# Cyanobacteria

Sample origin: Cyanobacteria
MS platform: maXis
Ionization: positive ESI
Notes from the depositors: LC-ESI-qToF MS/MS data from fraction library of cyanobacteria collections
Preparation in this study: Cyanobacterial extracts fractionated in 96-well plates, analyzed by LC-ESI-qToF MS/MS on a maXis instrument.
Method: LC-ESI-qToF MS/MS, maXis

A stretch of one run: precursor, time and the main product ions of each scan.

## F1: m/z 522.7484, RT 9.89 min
184.885, Intensität 999
239.102, Intensität 712
270.317, Intensität 620
394.264, Intensität 666
414.863, Intensität 651
456.843, Intensität 666
479.357, Intensität 636
485.337, Intensität 651
519.360, Intensität 666
520.581, Intensität 636

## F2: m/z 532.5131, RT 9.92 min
226.947, Intensität 999
242.924, Intensität 634
243.150, Intensität 495
336.250, Intensität 495
453.784, Intensität 530
471.785, Intensität 547
521.857, Intensität 600
529.887, Intensität 565
530.377, Intensität 591
530.522, Intensität 625

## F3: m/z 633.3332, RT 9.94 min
158.962, Intensität 284
226.949, Intensität 819
263.120, Intensität 205
294.935, Intensität 284
362.928, Intensität 999
430.913, Intensität 882
498.897, Intensität 306
598.900, Intensität 172
631.418, Intensität 284
631.447, Intensität 270

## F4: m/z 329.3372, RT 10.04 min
98.108, Intensität 191
200.832, Intensität 194
207.143, Intensität 194
234.115, Intensität 194
243.971, Intensität 219
268.270, Intensität 462
285.274, Intensität 494
286.280, Intensität 999
287.315, Intensität 205
316.278, Intensität 226

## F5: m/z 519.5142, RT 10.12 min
221.185, Intensität 611
270.285, Intensität 805
270.314, Intensität 999
350.398, Intensität 666
404.830, Intensität 875
431.745, Intensität 708
453.323, Intensität 722
503.986, Intensität 625
517.349, Intensität 625
517.842, Intensität 680

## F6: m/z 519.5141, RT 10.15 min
140.070, Intensität 635
268.938, Intensität 594
284.944, Intensität 675
320.860, Intensität 608
345.253, Intensität 594
359.178, Intensität 675
439.133, Intensität 608
441.296, Intensität 999
516.515, Intensität 594
517.368, Intensität 918

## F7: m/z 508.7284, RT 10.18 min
143.087, Intensität 455
158.965, Intensität 445
188.930, Intensität 494
254.280, Intensität 435
439.144, Intensität 415
441.336, Intensität 999
442.306, Intensität 475
465.347, Intensität 514
479.833, Intensität 593
506.227, Intensität 435

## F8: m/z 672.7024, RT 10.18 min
405.219, Intensität 91
407.278, Intensität 106
435.272, Intensität 125
507.370, Intensität 100
519.365, Intensität 999
573.416, Intensität 183
601.419, Intensität 79
631.420, Intensität 214
643.450, Intensität 95
659.464, Intensität 105

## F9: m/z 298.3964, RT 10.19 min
159.113, Intensität 803
184.891, Intensität 999
237.133, Intensität 678
260.995, Intensität 642

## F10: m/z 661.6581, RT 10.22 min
226.956, Intensität 301
313.276, Intensität 216
519.363, Intensität 999
520.371, Intensität 396
574.422, Intensität 363
615.424, Intensität 710
616.422, Intensität 367
643.450, Intensität 630
644.465, Intensität 288
659.444, Intensität 324

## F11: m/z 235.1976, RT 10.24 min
122.055, Intensität 783
135.050, Intensität 999
136.057, Intensität 525
137.101, Intensität 361
153.974, Intensität 587
193.156, Intensität 587
205.125, Intensität 443
217.994, Intensität 464
230.037, Intensität 567
233.062, Intensität 433

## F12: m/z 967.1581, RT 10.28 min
226.949, Intensität 151
227.965, Intensität 51
288.922, Intensität 70
494.566, Intensität 999
495.302, Intensität 68
495.566, Intensität 347
496.299, Intensität 93
496.565, Intensität 97
751.130, Intensität 52
829.816, Intensität 54

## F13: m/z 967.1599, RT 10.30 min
226.951, Intensität 184
294.928, Intensität 94
343.174, Intensität 118
456.179, Intensität 100
490.233, Intensität 113
492.545, Intensität 109
494.565, Intensität 999
495.297, Intensität 304
495.568, Intensität 430
497.302, Intensität 131

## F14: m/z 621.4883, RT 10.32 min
149.061, Intensität 262
460.231, Intensität 315
462.232, Intensität 266
467.370, Intensität 262
515.270, Intensität 262
561.278, Intensität 999
562.287, Intensität 462
594.284, Intensität 382
605.450, Intensität 333
619.456, Intensität 266

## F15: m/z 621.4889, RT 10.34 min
226.948, Intensität 728
313.270, Intensität 674
363.220, Intensität 602
561.282, Intensität 999
579.283, Intensität 620
602.443, Intensität 463
603.457, Intensität 812
604.463, Intensität 475
618.434, Intensität 481
619.454, Intensität 915

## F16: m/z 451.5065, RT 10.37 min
193.057, Intensität 258
293.127, Intensität 258
320.854, Intensität 331
341.232, Intensität 258
342.759, Intensität 291
371.228, Intensität 278
381.294, Intensität 278
386.240, Intensität 258
413.268, Intensität 999
448.417, Intensität 463

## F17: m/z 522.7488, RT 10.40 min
128.064, Intensität 436
265.136, Intensität 420
267.163, Intensität 452
270.320, Intensität 999
320.858, Intensität 634
452.375, Intensität 943
505.375, Intensität 618
508.517, Intensität 404
520.326, Intensität 420
520.585, Intensität 705

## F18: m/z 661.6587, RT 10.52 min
226.953, Intensität 481
239.087, Intensität 578
362.929, Intensität 533
407.271, Intensität 586
408.288, Intensität 563
439.200, Intensität 818
495.256, Intensität 743
540.047, Intensität 533
615.432, Intensität 796
659.454, Intensität 999

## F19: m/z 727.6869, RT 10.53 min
158.961, Intensität 117
226.948, Intensität 76
252.876, Intensität 120
301.212, Intensität 78
320.854, Intensität 116
334.901, Intensität 84
529.342, Intensität 88
685.435, Intensität 999
686.438, Intensität 745
687.439, Intensität 444

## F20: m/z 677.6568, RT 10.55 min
267.112, Intensität 619
363.172, Intensität 596
519.366, Intensität 745
520.371, Intensität 798
559.400, Intensität 589
591.390, Intensität 723
631.421, Intensität 596
643.451, Intensität 634
644.459, Intensität 999
645.461, Intensität 775

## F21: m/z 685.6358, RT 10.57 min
158.966, Intensität 827
226.946, Intensität 565
283.131, Intensität 707
294.934, Intensität 757
312.285, Intensität 676
362.923, Intensität 626
495.787, Intensität 616
521.328, Intensität 747
682.471, Intensität 999
683.438, Intensität 827

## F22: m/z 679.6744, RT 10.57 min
158.965, Intensität 143
209.114, Intensität 131
226.951, Intensität 167
333.197, Intensität 163
450.325, Intensität 137
559.392, Intensität 288
643.447, Intensität 151
659.448, Intensität 137
663.454, Intensität 215
677.456, Intensität 999

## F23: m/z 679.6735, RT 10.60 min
211.057, Intensität 239
226.947, Intensität 307
408.272, Intensität 220
495.261, Intensität 211
519.369, Intensität 248
629.482, Intensität 248
631.417, Intensität 228
644.447, Intensität 222
663.452, Intensität 296
677.459, Intensität 999

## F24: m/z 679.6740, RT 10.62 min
226.950, Intensität 184
407.271, Intensität 135
495.259, Intensität 130
508.358, Intensität 147
519.368, Intensität 167
559.397, Intensität 142
645.467, Intensität 386
663.456, Intensität 338
664.454, Intensität 191
677.455, Intensität 999

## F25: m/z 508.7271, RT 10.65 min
154.993, Intensität 372
158.960, Intensität 518
210.111, Intensität 418
226.950, Intensität 999
268.256, Intensität 372
268.297, Intensität 390
352.793, Intensität 381
444.991, Intensität 381
450.246, Intensität 363
475.898, Intensität 372

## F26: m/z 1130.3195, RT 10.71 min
194.081, Intensität 114
226.923, Intensität 110
226.948, Intensität 241
306.887, Intensität 125
466.532, Intensität 999
467.534, Intensität 441
524.841, Intensität 129
592.815, Intensität 168
791.534, Intensität 134
938.724, Intensität 123

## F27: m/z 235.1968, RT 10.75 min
122.056, Intensität 440
135.052, Intensität 999
136.055, Intensität 430
142.997, Intensität 430
164.080, Intensität 602
179.112, Intensität 440
186.001, Intensität 419
210.889, Intensität 440
227.181, Intensität 430
232.170, Intensität 397

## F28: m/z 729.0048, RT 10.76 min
685.434, Intensität 999
686.439, Intensität 530
687.442, Intensität 148

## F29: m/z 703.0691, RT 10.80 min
158.960, Intensität 396
226.950, Intensität 504
362.923, Intensität 287
430.911, Intensität 999
495.265, Intensität 129
499.904, Intensität 114
566.891, Intensität 173
634.852, Intensität 122
669.467, Intensität 144
701.408, Intensität 362

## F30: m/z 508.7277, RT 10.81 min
158.963, Intensität 597
256.263, Intensität 694
306.895, Intensität 916
370.948, Intensität 694
414.776, Intensität 652
441.155, Intensität 999
441.294, Intensität 916
442.297, Intensität 625
466.381, Intensität 708
475.800, Intensität 735

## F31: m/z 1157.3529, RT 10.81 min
226.947, Intensität 271
227.962, Intensität 82
230.043, Intensität 82
253.107, Intensität 92
376.237, Intensität 83
430.936, Intensität 87
494.562, Intensität 999
495.568, Intensität 591
498.903, Intensität 120
557.798, Intensität 95

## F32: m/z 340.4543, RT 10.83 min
97.858, Intensität 699
132.992, Intensität 444
184.889, Intensität 522
204.957, Intensität 489
233.230, Intensität 577
304.306, Intensität 389
305.210, Intensität 422
321.322, Intensität 511
338.345, Intensität 999

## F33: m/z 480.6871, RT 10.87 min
212.009, Intensität 64
239.142, Intensität 67
242.923, Intensität 121
256.263, Intensität 99
370.882, Intensität 74
411.477, Intensität 70
439.281, Intensität 78
441.295, Intensität 999
442.296, Intensität 222
444.723, Intensität 73

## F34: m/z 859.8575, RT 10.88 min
158.963, Intensität 126
226.950, Intensität 383
293.273, Intensität 134
320.854, Intensität 119
430.919, Intensität 145
441.294, Intensität 999
442.300, Intensität 207
443.297, Intensität 226
456.842, Intensität 117
792.300, Intensität 124

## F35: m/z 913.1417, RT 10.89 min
226.949, Intensität 241
379.308, Intensität 90
430.916, Intensität 170
437.192, Intensität 90
494.563, Intensität 999
495.566, Intensität 494
570.903, Intensität 92
762.853, Intensität 105
833.701, Intensität 90
911.588, Intensität 109

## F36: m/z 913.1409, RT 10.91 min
226.949, Intensität 100
362.927, Intensität 118
422.110, Intensität 67
494.564, Intensität 999
495.563, Intensität 511
496.576, Intensität 109
542.239, Intensität 62
620.429, Intensität 64
643.458, Intensität 77
826.349, Intensität 61

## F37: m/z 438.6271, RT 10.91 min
189.015, Intensität 876
205.130, Intensität 718
214.251, Intensität 789
226.947, Intensität 894
315.156, Intensität 701
355.843, Intensität 824
371.158, Intensität 876
392.314, Intensität 824
397.094, Intensität 999
411.044, Intensität 859

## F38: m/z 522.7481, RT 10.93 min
184.888, Intensität 719
226.949, Intensität 969
254.883, Intensität 569
271.314, Intensität 520
387.136, Intensität 520
434.263, Intensität 579
442.302, Intensität 779
464.528, Intensität 520
515.941, Intensität 639
520.583, Intensität 999

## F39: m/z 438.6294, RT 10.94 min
144.984, Intensität 684
226.950, Intensität 999
311.897, Intensität 618
315.155, Intensität 631
316.154, Intensität 605
371.833, Intensität 723
372.209, Intensität 644
389.717, Intensität 618
404.810, Intensität 723
428.180, Intensität 657

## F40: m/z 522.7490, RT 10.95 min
184.887, Intensität 527
252.873, Intensität 446
254.277, Intensität 314
270.309, Intensität 616
320.862, Intensität 999
327.907, Intensität 314
376.793, Intensität 308
480.516, Intensität 527
520.582, Intensität 546
520.708, Intensität 364

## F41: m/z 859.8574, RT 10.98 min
315.157, Intensität 56
441.297, Intensität 999
442.300, Intensität 372
443.298, Intensität 110

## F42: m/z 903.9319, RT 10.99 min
158.959, Intensität 211
226.952, Intensität 999
294.936, Intensität 175
362.922, Intensität 188
430.911, Intensität 164
441.296, Intensität 777
442.295, Intensität 252
634.870, Intensität 235
702.863, Intensität 184
770.851, Intensität 190

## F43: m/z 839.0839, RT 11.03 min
158.980, Intensität 102
226.974, Intensität 999
362.965, Intensität 242
420.932, Intensität 118
430.960, Intensität 608
566.950, Intensität 794
634.945, Intensität 396
702.943, Intensität 577
703.948, Intensität 174
770.929, Intensität 155

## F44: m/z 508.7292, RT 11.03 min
227.200, Intensität 147
229.884, Intensität 134
239.264, Intensität 139
271.334, Intensität 126
370.226, Intensität 121
371.361, Intensität 115
440.740, Intensität 126
441.345, Intensität 999
442.349, Intensität 222
443.356, Intensität 204

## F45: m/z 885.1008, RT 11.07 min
102.094, Intensität 496
158.983, Intensität 872
226.973, Intensität 999
226.997, Intensität 340
447.959, Intensität 340
471.207, Intensität 383
558.209, Intensität 361
661.889, Intensität 383
838.919, Intensität 369
881.682, Intensität 411

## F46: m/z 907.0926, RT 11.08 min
158.999, Intensität 238
227.001, Intensität 685
228.008, Intensität 143
363.006, Intensität 179
441.399, Intensität 984
442.398, Intensität 609
443.402, Intensität 388
494.680, Intensität 999
499.021, Intensität 137
635.017, Intensität 445

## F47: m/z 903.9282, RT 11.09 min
158.999, Intensität 110
227.002, Intensität 544
295.001, Intensität 101
363.010, Intensität 155
431.010, Intensität 158
441.398, Intensität 999
442.403, Intensität 317
443.406, Intensität 117
703.012, Intensität 135
771.020, Intensität 171

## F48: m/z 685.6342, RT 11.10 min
192.133, Intensität 285
226.998, Intensität 999
263.181, Intensität 493
264.185, Intensität 357
363.009, Intensität 500
364.010, Intensität 399
431.005, Intensität 410
619.587, Intensität 708
620.603, Intensität 523
683.616, Intensität 440

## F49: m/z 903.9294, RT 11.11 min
227.001, Intensität 570
363.009, Intensität 112
441.397, Intensität 999
442.399, Intensität 352
443.404, Intensität 125
519.353, Intensität 75
520.360, Intensität 80
635.023, Intensität 106
703.018, Intensität 86
771.026, Intensität 199

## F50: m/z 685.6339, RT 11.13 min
158.980, Intensität 252
226.973, Intensität 999
263.149, Intensität 332
264.153, Intensität 342
362.966, Intensität 272
430.954, Intensität 302
441.336, Intensität 196
488.416, Intensität 199
619.519, Intensität 578
641.493, Intensität 222

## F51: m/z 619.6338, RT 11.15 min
158.964, Intensität 419
207.122, Intensität 274
216.909, Intensität 274
226.949, Intensität 999
235.139, Intensität 312
517.346, Intensität 682
531.360, Intensität 795
548.328, Intensität 413
557.068, Intensität 285
617.430, Intensität 865

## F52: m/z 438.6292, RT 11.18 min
186.807, Intensität 424
219.922, Intensität 383
242.281, Intensität 493
256.821, Intensität 438
300.704, Intensität 452
315.153, Intensität 999
347.167, Intensität 410
360.313, Intensität 363
371.155, Intensität 979
372.156, Intensität 363

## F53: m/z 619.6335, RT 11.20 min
366.237, Intensität 322
379.244, Intensität 290
450.327, Intensität 228
479.331, Intensität 293
490.360, Intensität 968
531.364, Intensität 999
532.367, Intensität 338
601.445, Intensität 678
602.446, Intensität 755
603.451, Intensität 312

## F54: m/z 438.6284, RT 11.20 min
128.163, Intensität 252
190.872, Intensität 264
279.242, Intensität 274
315.152, Intensität 999
316.159, Intensität 340
361.362, Intensität 285
371.166, Intensität 335
390.049, Intensität 264
425.031, Intensität 280
436.357, Intensität 285

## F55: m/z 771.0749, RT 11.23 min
158.964, Intensität 275
226.952, Intensität 999
294.937, Intensität 192
362.924, Intensität 577
430.916, Intensität 347
441.296, Intensität 147
498.904, Intensität 553
499.910, Intensität 232
566.887, Intensität 476
769.506, Intensität 149

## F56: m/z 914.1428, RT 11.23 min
158.960, Intensität 102
226.950, Intensität 145
294.936, Intensität 68
362.928, Intensität 58
480.552, Intensität 64
494.566, Intensität 999
495.570, Intensität 361
496.576, Intensität 65
569.377, Intensität 55
912.601, Intensität 52

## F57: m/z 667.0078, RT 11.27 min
159.001, Intensität 689
227.003, Intensität 999
228.011, Intensität 276
287.355, Intensität 181
309.359, Intensität 222
363.010, Intensität 450
417.076, Intensität 177
431.021, Intensität 515
441.388, Intensität 174
530.965, Intensität 167

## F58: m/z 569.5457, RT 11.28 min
159.039, Intensität 189
227.059, Intensität 898
295.083, Intensität 257
363.099, Intensität 999
364.104, Intensität 94
365.099, Intensität 67
431.121, Intensität 585
432.123, Intensität 58
534.096, Intensität 60
567.158, Intensität 79

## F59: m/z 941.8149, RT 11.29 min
159.037, Intensität 161
174.001, Intensität 153
227.059, Intensität 999
363.103, Intensität 141
431.120, Intensität 283
522.842, Intensität 336
523.845, Intensität 201
567.163, Intensität 115
703.202, Intensität 172
771.224, Intensität 188

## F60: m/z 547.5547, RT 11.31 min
193.104, Intensität 590
194.108, Intensität 123
227.064, Intensität 87
305.284, Intensität 999
306.290, Intensität 160
323.303, Intensität 339
324.305, Intensität 116
544.824, Intensität 93
545.624, Intensität 91
545.684, Intensität 93

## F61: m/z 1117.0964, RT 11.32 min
227.059, Intensität 95
363.099, Intensität 49
431.119, Intensität 44
458.487, Intensität 42
567.159, Intensität 47
569.656, Intensität 999
570.659, Intensität 394
571.663, Intensität 109

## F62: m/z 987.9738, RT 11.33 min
227.059, Intensität 64
438.716, Intensität 52
441.510, Intensität 999
442.513, Intensität 246
443.523, Intensität 80
457.474, Intensität 122
569.656, Intensität 557
570.658, Intensität 205
571.658, Intensität 59

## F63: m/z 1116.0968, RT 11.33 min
227.059, Intensität 65
457.477, Intensität 65
567.162, Intensität 42
569.656, Intensität 999
570.661, Intensität 312
571.663, Intensität 107

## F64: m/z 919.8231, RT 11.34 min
227.058, Intensität 999
477.492, Intensität 879
503.477, Intensität 629
507.520, Intensität 546
519.487, Intensität 510
535.524, Intensität 614
563.540, Intensität 666
578.567, Intensität 770
604.559, Intensität 640
651.595, Intensität 572

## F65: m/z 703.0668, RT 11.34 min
159.040, Intensität 416
227.057, Intensität 531
363.100, Intensität 477
431.120, Intensität 999
432.126, Intensität 147
499.144, Intensität 324
567.160, Intensität 326
569.652, Intensität 863
570.656, Intensität 201
669.802, Intensität 127

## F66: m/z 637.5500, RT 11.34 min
159.039, Intensität 165
227.061, Intensität 264
228.061, Intensität 66
363.101, Intensität 309
431.120, Intensität 110
457.473, Intensität 54
569.655, Intensität 999
570.659, Intensität 375
571.663, Intensität 86
634.730, Intensität 51

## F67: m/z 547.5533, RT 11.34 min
59.938, Intensität 56
193.105, Intensität 416
305.285, Intensität 999
306.286, Intensität 279
323.305, Intensität 213
324.313, Intensität 138
544.803, Intensität 74
545.649, Intensität 92
545.673, Intensität 64
545.811, Intensität 72

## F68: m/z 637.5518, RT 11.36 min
159.039, Intensität 158
227.058, Intensität 218
345.296, Intensität 91
363.098, Intensität 121
431.123, Intensität 251
432.119, Intensität 58
457.476, Intensität 75
569.654, Intensität 999
570.656, Intensität 247
571.663, Intensität 159

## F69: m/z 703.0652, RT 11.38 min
159.040, Intensität 166
227.058, Intensität 413
363.099, Intensität 250
431.122, Intensität 999
432.127, Intensität 128
499.141, Intensität 305
567.161, Intensität 258
569.653, Intensität 732
570.660, Intensität 332
670.795, Intensität 76

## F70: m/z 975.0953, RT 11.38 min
227.062, Intensität 999
295.080, Intensität 173
363.100, Intensität 342
431.122, Intensität 247
432.113, Intensität 136
567.163, Intensität 203
570.659, Intensität 221
634.778, Intensität 132
703.208, Intensität 171
839.248, Intensität 151

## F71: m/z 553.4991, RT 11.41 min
159.038, Intensität 53
219.034, Intensität 53
224.223, Intensität 48
353.061, Intensität 79
441.427, Intensität 130
441.502, Intensität 91
497.517, Intensität 999
498.522, Intensität 418
499.527, Intensität 56
550.892, Intensität 67

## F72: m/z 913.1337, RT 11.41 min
227.059, Intensität 745
363.094, Intensität 275
431.115, Intensität 133
491.476, Intensität 158
494.802, Intensität 896
495.805, Intensität 999
496.808, Intensität 133
569.653, Intensität 118
622.575, Intensität 118
839.236, Intensität 122

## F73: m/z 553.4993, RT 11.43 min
385.333, Intensität 64
441.425, Intensität 121
441.509, Intensität 84
442.425, Intensität 91
497.517, Intensität 999
498.521, Intensität 357
499.524, Intensität 63
550.882, Intensität 122
551.640, Intensität 82
551.901, Intensität 71

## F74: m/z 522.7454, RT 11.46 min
184.974, Intensität 618
185.983, Intensität 535
227.064, Intensität 583
298.309, Intensität 595
321.015, Intensität 654
331.001, Intensität 999
349.365, Intensität 951
390.052, Intensität 606
519.582, Intensität 963
520.831, Intensität 785

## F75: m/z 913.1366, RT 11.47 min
159.038, Intensität 210
227.058, Intensität 473
363.102, Intensität 208
431.123, Intensität 246
448.434, Intensität 149
494.801, Intensität 999
495.807, Intensität 471
503.483, Intensität 149
535.490, Intensität 196
578.562, Intensität 132

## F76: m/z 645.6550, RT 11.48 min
394.457, Intensität 547
407.473, Intensität 279
426.465, Intensität 310
507.610, Intensität 687
508.611, Intensität 266
510.597, Intensität 193
559.664, Intensität 235
627.762, Intensität 999
628.766, Intensität 838
629.765, Intensität 176

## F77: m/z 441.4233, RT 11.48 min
154.902, Intensität 117
302.789, Intensität 104
354.355, Intensität 131
366.799, Intensität 97
371.337, Intensität 135
410.745, Intensität 113
420.718, Intensität 95
420.918, Intensität 99
438.714, Intensität 947
439.719, Intensität 999

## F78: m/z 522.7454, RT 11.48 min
184.973, Intensität 666
227.065, Intensität 309
312.365, Intensität 333
321.016, Intensität 273
349.368, Intensität 315
363.027, Intensität 321
389.034, Intensität 478
516.414, Intensität 260
519.622, Intensität 285
520.831, Intensität 999

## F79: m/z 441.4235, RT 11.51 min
103.077, Intensität 50
227.058, Intensität 52
315.304, Intensität 86
316.315, Intensität 56
353.063, Intensität 49
359.153, Intensität 51
438.713, Intensität 999
439.356, Intensität 54
439.498, Intensität 62
439.717, Intensität 678

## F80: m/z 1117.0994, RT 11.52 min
227.056, Intensität 297
363.120, Intensität 120
375.436, Intensität 116
431.125, Intensität 116
457.472, Intensität 134
499.215, Intensität 118
567.158, Intensität 124
569.655, Intensität 999
570.654, Intensität 254
571.662, Intensität 171

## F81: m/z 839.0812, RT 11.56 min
159.042, Intensität 146
227.059, Intensität 999
295.079, Intensität 325
363.100, Intensität 289
431.119, Intensität 370
499.137, Intensität 148
567.162, Intensität 638
568.171, Intensität 141
635.183, Intensität 379
703.201, Intensität 577

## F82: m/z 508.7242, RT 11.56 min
102.140, Intensität 220
227.066, Intensität 279
234.043, Intensität 225
318.936, Intensität 247
405.119, Intensität 263
414.984, Intensität 236
440.483, Intensität 263
441.215, Intensität 220
441.509, Intensität 999
442.514, Intensität 225

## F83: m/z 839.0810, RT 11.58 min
159.046, Intensität 175
174.142, Intensität 90
227.060, Intensität 999
228.066, Intensität 97
424.440, Intensität 83
431.121, Intensität 250
567.159, Intensität 549
635.189, Intensität 121
703.198, Intensität 438
771.227, Intensität 139

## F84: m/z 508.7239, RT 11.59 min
190.954, Intensität 281
217.914, Intensität 424
236.246, Intensität 274
336.971, Intensität 253
408.173, Intensität 274
441.506, Intensität 999
447.201, Intensität 301
481.768, Intensität 301
492.705, Intensität 281
506.804, Intensität 739

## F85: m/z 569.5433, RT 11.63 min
159.039, Intensität 305
160.041, Intensität 74
227.059, Intensität 999
229.067, Intensität 79
295.081, Intensität 226
363.101, Intensität 760
431.119, Intensität 498
433.131, Intensität 95
499.137, Intensität 78
530.781, Intensität 84

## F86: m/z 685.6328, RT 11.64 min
104.113, Intensität 385
108.020, Intensität 313
227.056, Intensität 999
263.291, Intensität 274
301.363, Intensität 320
405.416, Intensität 385
431.145, Intensität 346
681.984, Intensität 281
682.887, Intensität 307
683.040, Intensität 333

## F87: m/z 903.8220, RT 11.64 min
159.042, Intensität 216
227.058, Intensität 999
295.080, Intensität 198
363.102, Intensität 406
499.138, Intensität 319
520.493, Intensität 416
521.506, Intensität 210
635.178, Intensität 359
635.593, Intensität 271
771.222, Intensität 287

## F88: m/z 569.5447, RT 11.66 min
159.038, Intensität 438
227.060, Intensität 797
294.818, Intensität 165
295.082, Intensität 606
363.099, Intensität 999
431.117, Intensität 491
530.766, Intensität 184
531.789, Intensität 176
566.898, Intensität 189
567.637, Intensität 142

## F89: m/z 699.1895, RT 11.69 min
159.038, Intensität 180
227.059, Intensität 999
277.306, Intensität 81
363.096, Intensität 353
431.125, Intensität 594
499.137, Intensität 203
567.161, Intensität 319
627.580, Intensität 88
629.776, Intensität 129
635.185, Intensität 186

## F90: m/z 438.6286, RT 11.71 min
211.228, Intensität 585
326.219, Intensität 597
327.936, Intensität 621
337.168, Intensität 646
363.098, Intensität 585
364.146, Intensität 719
371.339, Intensität 999
395.484, Intensität 646
402.938, Intensität 694
413.277, Intensität 706

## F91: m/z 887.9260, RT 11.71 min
227.057, Intensität 160
299.062, Intensität 67
363.098, Intensität 137
365.381, Intensität 64
431.113, Intensität 100
441.509, Intensität 999
442.511, Intensität 382
466.752, Intensität 69
885.015, Intensität 75
885.190, Intensität 63

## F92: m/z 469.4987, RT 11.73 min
466.759, Intensität 999
467.540, Intensität 46
467.762, Intensität 736
469.498, Intensität 45

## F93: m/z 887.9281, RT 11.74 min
227.057, Intensität 128
275.204, Intensität 89
376.466, Intensität 82
441.509, Intensität 999
442.511, Intensität 134
443.517, Intensität 106
448.192, Intensität 81
466.755, Intensität 113
525.068, Intensität 113
625.074, Intensität 83

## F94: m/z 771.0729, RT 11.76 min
159.039, Intensität 337
160.047, Intensität 109
227.059, Intensität 999
295.075, Intensität 107
363.099, Intensität 290
431.122, Intensität 457
499.143, Intensität 404
567.162, Intensität 209
635.182, Intensität 250
703.209, Intensität 121

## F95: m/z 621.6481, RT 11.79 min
152.118, Intensität 148
211.155, Intensität 179
227.059, Intensität 265
296.295, Intensität 148
421.087, Intensität 182
507.615, Intensität 148
519.620, Intensität 999
520.618, Intensität 262
603.735, Intensität 148
619.748, Intensität 257

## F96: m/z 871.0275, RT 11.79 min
227.059, Intensität 999
363.102, Intensität 164
431.121, Intensität 260
431.365, Intensität 119
499.139, Intensität 173
541.203, Intensität 112
567.159, Intensität 267
593.563, Intensität 164
703.202, Intensität 128
720.594, Intensität 119

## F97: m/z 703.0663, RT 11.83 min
159.038, Intensität 192
227.058, Intensität 628
295.076, Intensität 105
363.099, Intensität 310
431.120, Intensität 999
432.121, Intensität 81
499.139, Intensität 245
567.160, Intensität 279
569.654, Intensität 155
699.817, Intensität 76

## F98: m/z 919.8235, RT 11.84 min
227.058, Intensität 999
363.099, Intensität 626
441.513, Intensität 261
448.446, Intensität 295
562.528, Intensität 317
567.167, Intensität 268
593.560, Intensität 485
639.586, Intensität 254
885.944, Intensität 339
917.979, Intensität 529

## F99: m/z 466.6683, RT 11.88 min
81.888, Intensität 142
159.040, Intensität 250
227.059, Intensität 999
277.807, Intensität 192
363.093, Intensität 183
403.411, Intensität 145
430.980, Intensität 139
431.117, Intensität 183
451.186, Intensität 157
464.747, Intensität 183

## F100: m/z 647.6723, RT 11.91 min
227.060, Intensität 135
407.470, Intensität 106
426.470, Intensität 111
507.610, Intensität 134
519.613, Intensität 111
559.668, Intensität 999
560.671, Intensität 424
629.776, Intensität 478
630.787, Intensität 454
645.786, Intensität 264

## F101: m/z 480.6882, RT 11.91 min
133.155, Intensität 207
236.734, Intensität 174
343.187, Intensität 188
387.398, Intensität 240
441.506, Intensität 999
442.510, Intensität 198
443.524, Intensität 203
447.231, Intensität 174
453.276, Intensität 193
479.172, Intensität 207

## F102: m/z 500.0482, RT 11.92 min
159.039, Intensität 184
227.058, Intensität 999
228.064, Intensität 86
229.065, Intensität 80
295.003, Intensität 96
295.084, Intensität 133
363.097, Intensität 224
389.034, Intensität 109
430.004, Intensität 59
497.817, Intensität 72

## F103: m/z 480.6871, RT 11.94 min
159.042, Intensität 157
182.182, Intensität 132
201.138, Intensität 178
217.143, Intensität 150
272.167, Intensität 128
373.455, Intensität 125
417.835, Intensität 150
424.876, Intensität 157
441.507, Intensität 999
442.513, Intensität 307

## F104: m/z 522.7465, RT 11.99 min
183.156, Intensität 276
217.025, Intensität 239
227.063, Intensität 239
363.107, Intensität 234
381.180, Intensität 329
453.843, Intensität 271
486.020, Intensität 292
492.113, Intensität 287
520.702, Intensität 223
520.829, Intensität 999

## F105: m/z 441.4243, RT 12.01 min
227.060, Intensität 61
243.039, Intensität 44
371.336, Intensität 89
438.714, Intensität 999
439.718, Intensität 545

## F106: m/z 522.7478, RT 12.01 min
219.024, Intensität 309
219.230, Intensität 302
238.855, Intensität 295
321.030, Intensität 302
331.008, Intensität 589
389.040, Intensität 323
480.755, Intensität 345
493.307, Intensität 323
494.081, Intensität 295
520.829, Intensität 999

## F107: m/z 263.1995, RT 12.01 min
123.060, Intensität 180
191.067, Intensität 168
229.955, Intensität 153
242.986, Intensität 138
261.253, Intensität 999
261.305, Intensität 146

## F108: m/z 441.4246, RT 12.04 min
159.038, Intensität 100
227.060, Intensität 128
298.716, Intensität 108
438.718, Intensität 999
438.848, Intensität 103
439.470, Intensität 72
439.514, Intensität 67
439.662, Intensität 95
439.717, Intensität 537

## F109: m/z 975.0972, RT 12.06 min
159.040, Intensität 184
227.061, Intensität 999
363.099, Intensität 320
431.123, Intensität 547
567.162, Intensität 272
635.182, Intensität 202
651.521, Intensität 189
703.204, Intensität 364
771.226, Intensität 204
839.250, Intensität 384

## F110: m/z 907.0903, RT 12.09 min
227.004, Intensität 999
363.008, Intensität 374
431.013, Intensität 205
494.681, Intensität 258
576.402, Intensität 248
635.027, Intensität 290
771.038, Intensität 297
886.767, Intensität 237
903.782, Intensität 404
904.786, Intensität 399

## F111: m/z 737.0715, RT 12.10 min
130.024, Intensität 128
158.996, Intensität 136
227.003, Intensität 999
295.003, Intensität 164
363.010, Intensität 370
431.014, Intensität 471
432.022, Intensität 118
499.020, Intensität 244
567.026, Intensität 266
568.039, Intensität 114

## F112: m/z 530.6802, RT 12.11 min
90.996, Intensität 433
158.999, Intensität 530
227.003, Intensität 999
228.006, Intensität 389
259.016, Intensität 433
295.006, Intensität 645
326.974, Intensität 451
363.007, Intensität 610
376.679, Intensität 380
451.180, Intensität 415

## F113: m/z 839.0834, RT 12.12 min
159.002, Intensität 284
227.004, Intensität 999
295.014, Intensität 151
363.010, Intensität 237
431.015, Intensität 272
499.024, Intensität 175
567.018, Intensität 350
568.021, Intensität 112
635.025, Intensität 192
703.032, Intensität 479

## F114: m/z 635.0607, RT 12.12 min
159.000, Intensität 773
227.004, Intensität 999
363.011, Intensität 828
431.016, Intensität 674
499.020, Intensität 259
567.019, Intensität 210
569.514, Intensität 358
570.519, Intensität 232
631.639, Intensität 261
632.641, Intensität 216

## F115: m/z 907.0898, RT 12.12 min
159.000, Intensität 389
227.003, Intensität 999
363.011, Intensität 449
431.014, Intensität 370
575.400, Intensität 203
635.024, Intensität 317
703.037, Intensität 269
771.042, Intensität 467
903.781, Intensität 619
904.781, Intensität 319

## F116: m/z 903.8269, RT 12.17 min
227.060, Intensität 999
363.099, Intensität 271
431.124, Intensität 189
499.133, Intensität 232
567.161, Intensität 203
635.183, Intensität 329
771.227, Intensität 210
853.948, Intensität 189
885.983, Intensität 232
886.974, Intensität 217

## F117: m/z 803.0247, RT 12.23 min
159.040, Intensität 213
227.059, Intensität 999
342.305, Intensität 89
363.098, Intensität 331
387.108, Intensität 94
431.123, Intensität 173
495.825, Intensität 91
499.144, Intensität 152
567.163, Intensität 117
635.191, Intensität 124

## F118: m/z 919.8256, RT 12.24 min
227.058, Intensität 999
363.100, Intensität 273
431.120, Intensität 309
492.450, Intensität 471
503.484, Intensität 330
591.554, Intensität 305
677.622, Intensität 344
832.943, Intensität 665
901.986, Intensität 319
917.983, Intensität 325
